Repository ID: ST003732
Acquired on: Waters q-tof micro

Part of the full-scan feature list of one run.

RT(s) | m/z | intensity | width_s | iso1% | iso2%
227 | 908.615 | 2.3e3 | 1 | 44 | -
227 | 680.547 | 2.1e3 | 3 | - | -
227 | 770.559 | 1.5e3 | 3 | - | -
227 | 688.493 | 9.6e3 | 3 | 29 | 12
227 | 870.534 | 4.2e3 | 6 | 52 | -
227 | 819.507 | 3.1e3 | 4 | - | -
227 | 613.518 | 2.2e3 | 3 | - | -
227 | 818.509 | 8.1e3 | 3 | 53 | -
227 | 760.512 | 2.0e3 | 2 | - | -
227 | 805.546 | 1.5e3 | 2 | - | -
228 | 740.517 | 4.5e3 | 3 | 26 | -
228 | 714.545 | 3.2e3 | 4 | 64 | -
228 | 698.554 | 1.7e3 | 3 | - | -
228 | 721.540 | 1.4e3 | 1 | - | -
228 | 788.524 | 6.8e3 | 4 | 37 | -
228 | 716.517 | 1.6e3 | 1 | - | -
228 | 864.637 | 1.5e3 | 2 | - | -
228 | 794.569 | 4.2e3 | 3 | 56 | -
228 | 720.492 | 3.0e3 | 3 | - | -
228 | 760.569 | 1.8e3 | 2 | - | -
228 | 766.524 | 1.5e3 | 2 | - | -
229 | 721.500 | 2.3e3 | 3 | - | -
229 | 897.539 | 1.6e3 | 5 | - | -
229 | 788.594 | 1.5e3 | 6 | - | -
229 | 857.590 | 1.1e4 | 5 | - | -
229 | 878.573 | 3.6e3 | 5 | 62 | -
229 | 791.572 | 2.9e3 | 3 | - | -
230 | 810.595 | 3.1e3 | 3 | - | -
230 | 742.527 | 3.0e3 | 2 | - | -
230 | 662.509 | 2.9e3 | 3 | - | -
230 | 816.584 | 2.9e3 | 1 | - | -
230 | 777.559 | 2.1e3 | 3 | - | -
230 | 862.557 | 2.7e3 | 2 | - | -
230 | 738.533 | 1.1e4 | 2 | 50 | -
230 | 906.587 | 1.6e3 | 1 | - | -
230 | 792.586 | 1.6e3 | 1 | - | -
231 | 836.523 | 2.0e3 | 1 | - | -
231 | 736.586 | 1.1e4 | 3 | 48 | -
231 | 742.552 | 3.3e3 | 1 | - | -
231 | 746.514 | 6.0e3 | 4 | 45 | -
231 | 905.594 | 5.1e3 | 4 | 31 | -
231 | 760.568 | 2.0e3 | 3 | - | -
231 | 716.514 | 1.7e3 | 2 | - | -
232 | 727.517 | 6.5e3 | 2 | - | -
232 | 750.518 | 1.9e3 | 3 | - | -
232 | 729.518 | 1.5e3 | 3 | - | -
232 | 339.290 | 8.2e3 | 5 | 22 | -
232 | 786.581 | 2.5e3 | 4 | - | -
232 | 743.554 | 1.8e3 | 2 | - | -
232 | 822.533 | 2.5e3 | 5 | - | -
232 | 829.680 | 2.4e3 | 3 | 44 | -
232 | 796.567 | 2.2e3 | 1 | - | -
232 | 728.523 | 3.3e3 | 4 | - | -
232 | 909.548 | 3.2e3 | 5 | - | -
232 | 880.581 | 2.7e3 | 4 | - | -
232 | 792.564 | 2.2e3 | 2 | - | -
232 | 791.587 | 1.7e3 | 3 | - | -
232 | 904.591 | 8.7e3 | 4 | - | -
232 | 721.582 | 7.5e3 | 2 | 40 | -
232 | 844.586 | 4.1e3 | 3 | 49 | -
232 | 775.548 | 2.8e3 | 5 | - | -
232 | 789.534 | 1.9e3 | 1 | - | -
232 | 860.636 | 1.7e3 | 2 | - | -
233 | 1192.805 | 2.4e3 | 2 | 60 | -
233 | 900.568 | 2.0e3 | 4 | - | -
233 | 639.536 | 7.7e3 | 3 | - | -
233 | 821.529 | 5.8e3 | 5 | - | -
233 | 776.531 | 5.6e3 | 3 | 48 | -
233 | 855.570 | 4.8e3 | 3 | - | -
233 | 874.552 | 3.4e3 | 3 | - | -
233 | 870.541 | 2.8e3 | 5 | - | -
233 | 880.593 | 2.5e3 | 2 | - | -
233 | 916.592 | 2.2e3 | 2 | 54 | -
233 | 891.575 | 1.8e3 | 3 | - | -
233 | 563.506 | 1.7e3 | 3 | - | -
233 | 795.501 | 2.4e3 | 3 | - | -
233 | 897.584 | 2.0e3 | 2 | - | -
233 | 823.531 | 1.8e3 | 3 | - | -
233 | 881.585 | 1.5e3 | 3 | - | -
233 | 820.524 | 1.1e4 | 6 | - | -
233 | 589.519 | 4.6e3 | 6 | - | -
233 | 899.568 | 3.5e3 | 4 | - | -
234 | 873.548 | 7.8e3 | 4 | - | -
234 | 715.512 | 6.2e3 | 7 | - | -
234 | 890.575 | 3.3e3 | 3 | - | -
234 | 640.538 | 2.8e3 | 6 | - | -
234 | 895.531 | 1.9e3 | 2 | - | -
234 | 688.498 | 7.6e3 | 4 | - | -
234 | 816.582 | 7.6e3 | 3 | 29 | -
234 | 916.579 | 1.8e3 | 2 | - | -
234 | 791.544 | 7.8e3 | 4 | - | -
234 | 743.536 | 1.4e3 | 3 | - | -
234 | 822.525 | 2.4e3 | 2 | - | -
234 | 808.505 | 2.4e3 | 3 | 70 | -
234 | 786.590 | 1.6e3 | 4 | - | -
235 | 756.481 | 3.0e3 | 3 | 59 | -
235 | 872.556 | 7.4e3 | 4 | - | -
235 | 897.574 | 2.6e3 | 4 | - | -
235 | 585.525 | 2.6e3 | 3 | 53 | -
235 | 637.555 | 2.4e3 | 4 | - | -
